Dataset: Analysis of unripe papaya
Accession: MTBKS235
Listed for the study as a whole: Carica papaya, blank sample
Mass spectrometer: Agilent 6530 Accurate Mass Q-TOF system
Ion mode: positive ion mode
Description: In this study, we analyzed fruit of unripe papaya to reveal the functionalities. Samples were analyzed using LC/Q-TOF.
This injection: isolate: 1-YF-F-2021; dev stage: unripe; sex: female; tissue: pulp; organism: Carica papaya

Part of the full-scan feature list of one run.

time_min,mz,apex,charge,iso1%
32.43,230.243,1.8e3,-,-
32.46,172.100,1.6e3,-,-
32.49,57.071,2.1e3,-,-
32.51,163.131,4.4e3,-,-
32.51,298.243,2.6e3,-,-
32.51,130.157,1.8e3,-,-
32.52,261.108,2.7e3,-,-
32.52,310.199,1.7e3,-,-
32.53,226.095,3.8e3,-,-
32.53,278.246,3.4e3,-,-
32.53,361.041,1.8e3,1,28
32.53,359.043,2.3e3,-,-
32.53,391.281,1.9e3,-,-
32.53,172.096,1.6e3,-,-
32.54,463.341,1.7e3,-,-
32.57,239.126,5.7e3,-,-
32.57,319.221,2.6e3,-,-
32.58,59.059,2.3e3,-,-
32.60,373.058,2.6e3,-,-
32.60,361.044,1.7e3,-,-
32.63,280.293,1.7e3,-,-
32.63,317.112,5.3e3,1,26
32.63,375.056,1.8e3,-,-
32.64,121.030,2.7e3,-,-
32.64,310.199,3.7e3,-,-
32.65,281.163,5.1e3,-,-
32.65,441.326,2.4e3,-,-
32.67,391.281,2.0e3,-,-
32.68,130.158,1.8e3,-,-
32.68,679.320,1.6e3,-,-
32.69,427.372,1.6e3,-,-
32.69,228.197,1.9e3,-,-
32.70,452.318,2.6e3,-,-
32.70,361.041,2.3e3,-,-
32.70,321.164,2.0e3,-,-
32.73,171.147,2.4e3,-,-
32.73,400.379,5.0e3,1,36
32.74,420.325,1.8e3,-,-
32.75,360.364,3.9e3,-,-
32.75,391.288,2.3e3,-,-
32.75,400.386,4.6e3,-,-
32.75,360.369,4.3e3,-,-
32.75,922.010,1.7e3,-,-
32.76,359.047,2.8e3,-,-
32.76,321.168,2.6e3,-,-
32.76,228.198,2.0e3,-,-
32.76,273.188,1.7e3,-,-
32.76,373.069,2.1e3,-,-
32.76,206.090,1.6e3,-,-
32.77,127.072,3.4e3,-,-
32.77,163.132,4.3e3,-,-
32.80,273.184,2.0e3,-,-
32.80,375.056,1.6e3,-,-
32.82,114.090,2.0e3,-,-
32.83,297.240,2.4e3,-,-
32.84,163.130,4.8e3,-,-
32.85,391.281,2.5e3,1,26
32.89,359.043,2.9e3,-,-
32.89,361.041,1.8e3,1,31
32.89,373.060,2.6e3,-,-
32.90,261.108,3.1e3,-,-
32.93,172.101,2.0e3,-,-
32.93,361.049,1.7e3,-,-
32.94,359.045,2.9e3,-,-
32.95,228.197,1.9e3,-,-
32.96,205.086,3.9e3,-,-
32.98,361.045,1.7e3,-,-
32.98,368.425,1.7e3,-,-
32.98,337.216,3.0e3,-,-
32.99,280.162,2.7e3,-,-
32.99,324.291,2.4e3,-,-
32.99,452.326,2.0e3,-,-
32.99,307.194,1.7e3,-,-
32.99,163.131,4.3e3,-,-
32.99,722.842,1.7e3,-,-
32.99,261.109,2.8e3,-,-
33.00,441.294,1.8e3,-,-
33.01,373.060,2.7e3,-,-
33.01,324.286,2.2e3,1,34
33.01,722.339,2.0e3,1,51
33.01,432.308,1.8e3,-,-
33.02,722.350,1.9e3,-,-
33.02,732.543,1.7e3,-,-
33.02,313.367,3.6e3,-,-
33.02,420.319,2.5e3,1,32
33.03,375.058,1.7e3,-,-
33.03,391.287,2.4e3,-,-
33.05,808.574,1.7e3,-,-
33.06,420.315,2.1e3,1,25
33.06,361.042,1.9e3,1,27
33.06,415.041,2.7e3,-,-
33.06,417.039,1.7e3,-,-
33.07,121.051,3.8e3,-,-
33.07,391.284,2.5e3,-,-
33.07,228.201,2.4e3,-,-
33.09,651.442,4.9e3,-,-
33.09,546.746,1.6e3,-,-
33.10,261.111,2.9e3,-,-
33.11,130.050,1.6e3,-,-
33.11,361.046,2.0e3,-,-
33.13,366.302,1.8e3,-,-
33.14,261.108,2.8e3,-,-
33.14,359.044,2.7e3,-,-
33.15,373.064,2.9e3,-,-
33.15,688.516,2.4e3,-,-
33.15,280.162,2.4e3,-,-
33.15,368.424,1.9e3,-,-
33.17,172.095,2.4e3,-,-
33.18,205.084,3.3e3,-,-
33.18,313.365,1.8e3,-,-
33.19,391.288,2.7e3,-,-
33.19,171.148,2.6e3,-,-
33.19,340.390,1.8e3,-,-
33.19,688.508,2.8e3,-,-
33.20,361.040,2.0e3,1,22
33.21,172.131,2.7e3,-,-
33.21,452.323,2.4e3,1,33
33.21,373.060,2.3e3,-,-
33.23,427.371,2.3e3,-,-
33.24,163.130,4.0e3,-,-
33.24,427.304,1.8e3,-,-
33.24,228.194,2.0e3,-,-
33.24,507.483,3.3e3,1,37
33.24,420.315,3.1e3,-,-
33.25,391.281,2.8e3,-,-
33.26,475.293,1.8e3,1,46
33.26,59.057,1.7e3,-,-
33.26,392.180,1.6e3,-,-
33.29,392.182,1.8e3,-,-
33.30,644.487,3.0e3,1,41
33.31,765.859,1.9e3,-,-
33.31,368.421,2.1e3,-,-
33.32,765.354,2.2e3,1,36
33.32,361.041,1.9e3,1,27
33.32,312.360,5.3e3,-,-
33.32,163.130,4.5e3,-,-
33.32,205.085,3.0e3,-,-
33.33,452.321,2.3e3,-,-
33.33,375.056,2.1e3,-,-
33.33,676.448,4.8e3,1,39
33.37,59.057,1.7e3,-,-
33.38,228.194,2.8e3,-,-
33.39,359.044,2.8e3,-,-
33.39,368.423,2.0e3,-,-
33.41,427.368,1.9e3,-,-
33.42,600.463,3.8e3,1,38
33.42,595.441,1.7e3,-,-
33.43,688.489,1.6e3,-,-
33.44,172.095,1.9e3,-,-
33.47,391.281,3.0e3,-,-
33.47,114.091,1.9e3,-,-
33.48,361.041,1.7e3,1,35
33.50,373.059,2.7e3,-,-
33.50,368.421,2.2e3,-,-
33.50,340.390,1.9e3,-,-
33.50,375.056,1.8e3,-,-
33.51,275.255,1.7e3,-,-
33.51,595.439,1.6e3,-,-
33.52,556.437,4.5e3,-,-
33.52,452.319,2.0e3,-,-
33.52,172.099,1.9e3,-,-
33.53,369.122,5.4e3,1,30
33.54,922.010,5.2e3,-,-
33.54,415.041,3.0e3,-,-
33.54,568.450,2.1e3,-,-
33.54,417.042,1.7e3,-,-
33.54,121.051,1.6e3,-,-
33.55,312.364,3.9e3,-,-
33.55,452.325,2.1e3,-,-
33.55,369.126,5.7e3,1,29
33.55,556.442,5.0e3,-,-
33.55,261.108,3.4e3,-,-
33.55,344.315,2.0e3,-,-
33.55,400.166,1.7e3,-,-
33.55,242.247,5.1e3,-,-
33.55,373.063,2.5e3,-,-
33.55,127.075,2.2e3,-,-
33.57,595.444,2.1e3,-,-
33.57,163.130,4.8e3,-,-
33.58,368.426,2.4e3,-,-
33.58,394.319,1.7e3,-,-
33.60,205.084,2.3e3,-,-
33.60,808.377,1.6e3,-,-
33.60,380.334,2.0e3,-,-
33.60,130.158,1.9e3,-,-
33.61,127.072,2.8e3,-,-
33.63,319.280,1.7e3,-,-
33.63,172.104,2.0e3,-,-
33.64,172.098,2.2e3,-,-
33.64,464.354,2.2e3,-,-
33.65,464.360,1.8e3,-,-
33.65,373.058,2.6e3,-,-
33.65,130.051,1.8e3,-,-
33.66,340.390,2.1e3,-,-
33.68,336.310,2.9e3,-,-
33.68,391.282,3.3e3,-,-
33.69,595.111,2.0e3,-,-
33.69,261.108,2.9e3,-,-
33.70,368.422,3.1e3,-,-
33.70,171.147,2.6e3,-,-
33.70,595.438,1.8e3,-,-
33.70,375.056,1.6e3,-,-
33.70,688.490,1.8e3,-,-
33.71,337.215,3.7e3,-,-
33.71,107.070,2.5e3,-,-
33.71,427.378,2.1e3,-,-
33.71,275.255,1.8e3,-,-
33.72,228.194,2.5e3,-,-
33.73,254.249,1.6e3,-,-
33.73,568.456,3.4e3,1,34
33.75,275.258,1.9e3,-,-
33.75,312.363,3.7e3,-,-
33.76,279.160,5.8e3,-,-
33.76,688.501,1.7e3,-,-
33.77,293.178,3.0e3,-,-
33.77,163.134,4.3e3,-,-
33.77,107.072,2.3e3,-,-
33.78,427.375,2.0e3,1,40
33.78,114.092,1.6e3,-,-
33.79,293.180,1.8e3,-,-
33.80,340.394,2.2e3,-,-
33.80,469.395,2.1e3,1,40
33.80,369.130,1.7e3,-,-
33.80,375.061,1.7e3,1,24
33.80,452.327,1.9e3,-,-
33.80,163.132,4.1e3,1,16
33.80,59.056,2.0e3,-,-
33.81,373.063,3.1e3,-,-
33.81,127.075,2.5e3,-,-
33.83,172.098,2.3e3,-,-
33.83,361.046,2.0e3,-,-
33.84,261.112,2.9e3,1,15
33.85,228.198,2.7e3,-,-
33.85,361.042,2.0e3,-,-
33.86,287.223,2.3e3,-,-
33.87,452.326,2.1e3,-,-
33.87,359.045,2.7e3,-,-
33.88,172.100,2.1e3,-,-
33.88,595.448,1.8e3,-,-
33.89,426.216,2.6e3,-,-
33.89,273.094,1.8e3,-,-
33.90,368.426,2.8e3,-,-
33.90,242.247,4.7e3,-,-
33.90,425.365,3.5e3,-,-
33.91,361.221,4.6e3,-,-
33.91,405.296,2.2e3,-,-
33.91,129.018,2.5e3,-,-
33.92,242.249,3.7e3,-,-
33.92,361.045,2.0e3,-,-
33.92,139.002,1.9e3,-,-
33.92,259.156,1.9e3,-,-
33.92,688.503,1.7e3,-,-
33.92,273.097,2.4e3,1,18
33.92,139.004,2.2e3,-,-
33.93,461.288,4.9e3,-,-
33.93,448.295,3.6e3,-,-
33.94,185.085,2.9e3,-,-
33.94,359.046,2.6e3,-,-
33.94,312.363,3.2e3,-,-
33.96,340.395,2.7e3,-,-
33.96,427.375,2.2e3,-,-
33.97,290.243,2.4e3,-,-
33.97,375.057,2.0e3,-,-
33.97,595.445,1.7e3,-,-
33.98,228.229,2.4e3,-,-
33.98,676.455,2.3e3,1,35
33.98,130.158,1.8e3,-,-
33.99,171.148,4.0e3,-,-
33.99,373.062,2.5e3,-,-
33.99,306.269,5.2e3,-,-
33.99,329.163,4.9e3,-,-
33.99,149.026,3.7e3,-,-
33.99,381.340,3.5e3,1,18
33.99,368.427,3.1e3,-,-
33.99,172.098,2.5e3,-,-
33.99,391.285,3.4e3,1,38
33.99,261.113,2.4e3,-,-
34.00,127.075,1.8e3,-,-
34.01,363.311,3.7e3,-,-
34.02,373.063,2.2e3,-,-
34.02,320.286,3.0e3,-,-
34.02,264.198,1.6e3,-,-
34.02,171.147,2.8e3,-,-
34.02,205.087,2.1e3,-,-
34.04,329.157,2.0e3,-,-
34.04,381.336,2.0e3,-,-
34.04,452.328,1.7e3,-,-
34.05,264.193,2.5e3,-,-
34.06,279.157,5.0e3,-,-
34.06,263.235,2.3e3,-,-
34.06,288.223,2.1e3,-,-
34.07,425.211,1.8e3,-,-
34.08,111.116,5.7e3,-,-
34.09,452.318,1.7e3,-,-
34.12,543.339,1.8e3,-,-
34.13,485.286,2.0e3,-,-
34.13,127.073,1.6e3,-,-
34.14,228.200,2.4e3,-,-
34.14,584.479,1.8e3,1,42
34.14,485.296,2.0e3,-,-
34.14,502.313,3.4e3,-,-
34.14,172.096,1.8e3,-,-
34.15,403.231,5.5e3,-,-
34.15,368.422,4.2e3,-,-
34.16,358.293,2.5e3,-,-
34.16,568.452,2.5e3,-,-
34.16,172.099,2.0e3,-,-
34.18,405.297,2.1e3,-,-
34.19,261.109,2.7e3,1,21
34.19,595.105,1.8e3,-,-
34.19,373.060,2.5e3,-,-
34.19,380.335,1.6e3,-,-
34.21,279.157,5.1e3,-,-
34.21,127.072,2.0e3,-,-
34.22,391.283,3.8e3,-,-
34.23,359.043,2.6e3,-,-
34.23,673.492,2.1e3,1,37
34.24,228.194,2.7e3,-,-
34.24,452.323,1.9e3,-,-
34.24,595.445,1.9e3,-,-
34.24,688.168,1.9e3,-,-
34.25,205.085,2.3e3,-,-
34.25,673.158,1.6e3,-,-
34.25,163.131,4.0e3,-,-
34.27,359.048,2.8e3,1,24
34.28,130.050,2.2e3,-,-
34.29,172.102,2.3e3,-,-
34.29,427.312,1.7e3,-,-
34.29,508.258,1.7e3,-,-
34.30,548.283,4.9e3,-,-
34.30,590.308,1.9e3,-,-
34.30,589.292,1.7e3,-,-
34.31,520.269,5.6e3,1,36
34.31,228.195,2.3e3,-,-
34.31,199.168,1.8e3,-,-
34.31,534.284,1.9e3,1,51
34.31,421.321,1.6e3,-,-
34.32,369.168,3.4e3,-,-
34.32,359.046,2.3e3,-,-
34.32,361.047,2.0e3,-,-
34.33,312.361,2.5e3,-,-
34.33,405.304,2.3e3,-,-
34.33,568.461,1.8e3,-,-
34.34,368.424,4.0e3,-,-
34.34,595.443,1.8e3,-,-
34.35,427.304,2.8e3,-,-
34.35,673.830,1.6e3,-,-
34.36,281.266,3.6e3,-,-
34.36,340.235,2.4e3,-,-
34.36,427.374,2.4e3,-,-
34.36,658.499,2.2e3,-,-
34.36,688.174,1.7e3,-,-
34.36,595.449,1.6e3,-,-
34.38,450.364,1.8e3,-,-
34.38,391.287,3.5e3,-,-
34.39,373.063,2.7e3,-,-
34.39,673.166,1.7e3,-,-
34.39,405.310,1.8e3,1,28
34.40,228.198,2.7e3,-,-
34.40,130.053,1.6e3,-,-
34.40,688.164,1.8e3,-,-
34.40,114.091,1.7e3,-,-
34.41,368.427,4.5e3,-,-
34.41,172.104,2.0e3,-,-
34.41,375.057,1.9e3,-,-
34.41,336.315,1.6e3,-,-
34.41,239.127,5.6e3,-,-
34.41,361.042,1.8e3,1,26
34.42,368.422,4.8e3,-,-
34.42,388.390,2.1e3,1,42
34.43,403.230,3.2e3,-,-
34.43,172.098,2.2e3,-,-
34.44,275.258,2.9e3,-,-
34.44,342.400,2.6e3,-,-
34.44,207.159,1.7e3,-,-
34.44,127.073,1.6e3,-,-
34.45,199.169,1.9e3,-,-
34.45,452.325,2.2e3,-,-
34.45,398.233,1.8e3,-,-
34.46,673.495,2.0e3,-,-
34.46,112.087,1.6e3,-,-
34.47,340.536,2.2e3,-,-
34.47,441.299,1.9e3,1,36
34.47,421.325,1.7e3,-,-
34.48,373.071,2.4e3,-,-
34.49,464.127,2.8e3,-,-
34.49,342.396,1.8e3,-,-
34.49,149.023,4.3e3,-,-
34.49,163.130,4.0e3,-,-
34.50,297.080,2.6e3,-,-
34.51,446.117,3.6e3,-,-
34.51,371.098,3.5e3,1,38
34.51,167.055,1.6e3,-,-
34.51,427.361,2.3e3,-,-
34.51,149.029,3.5e3,1,20
34.52,223.062,2.6e3,-,-
34.52,465.125,2.0e3,1,34
34.52,447.115,2.0e3,-,-
34.52,673.155,1.8e3,-,-
34.52,494.169,1.8e3,-,-
